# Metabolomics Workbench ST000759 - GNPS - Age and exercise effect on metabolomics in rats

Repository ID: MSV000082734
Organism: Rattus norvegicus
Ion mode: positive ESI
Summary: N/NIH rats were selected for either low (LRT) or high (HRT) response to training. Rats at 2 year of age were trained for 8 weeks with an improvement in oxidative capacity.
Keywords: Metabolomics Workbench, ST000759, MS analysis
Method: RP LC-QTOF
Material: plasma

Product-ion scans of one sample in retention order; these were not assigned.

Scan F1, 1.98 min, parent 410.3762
410.3748 (100), 59.0621 (29), 151.0740 (6), 165.0882 (6), 262.1835 (5), 178.0905 (5), 308.2318 (4), 163.0711 (4), 266.1804 (4), 392.3198 (4)

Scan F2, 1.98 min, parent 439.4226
439.4266 (100), 319.1946 (70), 88.1123 (55), 267.2886 (19), 422.3585 (18), 379.2805 (16), 421.2882 (16), 379.2186 (11), 240.1548 (10), 352.3273 (9)

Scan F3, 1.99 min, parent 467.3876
467.3843 (100), 59.0621 (21), 452.3132 (4), 414.3519 (4), 368.3326 (3), 319.1940 (2), 100.1100 (2), 88.1101 (2), 450.3629 (1), 432.3562 (1)

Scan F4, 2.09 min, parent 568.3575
568.3586 (100), 184.0735 (44), 510.3543 (20), 465.2343 (4), 492.3353 (2), 510.3828 (2), 533.4561 (2), 124.9994 (1), 533.4343 (1), 104.1081 (1)

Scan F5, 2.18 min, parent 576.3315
576.3344 (100), 531.2736 (51), 119.0869 (16), 263.1297 (7), 559.3817 (5), 411.1769 (5), 456.1654 (4), 546.3486 (4), 412.1744 (4), 518.3113 (4)

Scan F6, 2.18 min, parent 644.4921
644.4966 (100), 459.2795 (22), 546.3533 (12), 562.3273 (9), 560.3334 (5), 133.0867 (4), 487.2850 (2), 89.0617 (2), 177.1081 (2), 585.3046 (2)

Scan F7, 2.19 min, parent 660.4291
660.4243 (100), 600.2968 (36), 184.0759 (15), 562.3271 (8), 540.2056 (5), 643.4604 (5), 600.2704 (5), 546.3574 (4), 343.1530 (3), 240.1002 (3)

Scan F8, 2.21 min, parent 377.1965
377.1962 (100), 256.9642 (74), 317.1836 (15), 196.9208 (6), 98.9733 (5), 317.0226 (3), 317.0293 (2), 274.9883 (2)

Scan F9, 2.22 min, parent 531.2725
472.3085 (100), 531.2754 (84), 513.3306 (26), 119.0848 (24), 342.3073 (21), 471.2986 (12), 341.3109 (10), 133.0676 (10), 471.3169 (8), 263.1228 (8)

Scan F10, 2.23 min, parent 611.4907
524.3692 (100), 551.4317 (38), 295.1953 (37), 184.0729 (16), 506.3592 (5), 355.2257 (3), 313.2066 (3)

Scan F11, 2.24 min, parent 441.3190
321.2088 (100), 381.2975 (40), 159.0647 (13), 383.2264 (12), 383.2485 (12), 383.3203 (12), 265.2631 (7), 59.0629 (7), 381.3195 (6), 321.0561 (5)

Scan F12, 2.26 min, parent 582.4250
524.3702 (100), 184.0730 (12), 582.4235 (12), 506.3603 (7)
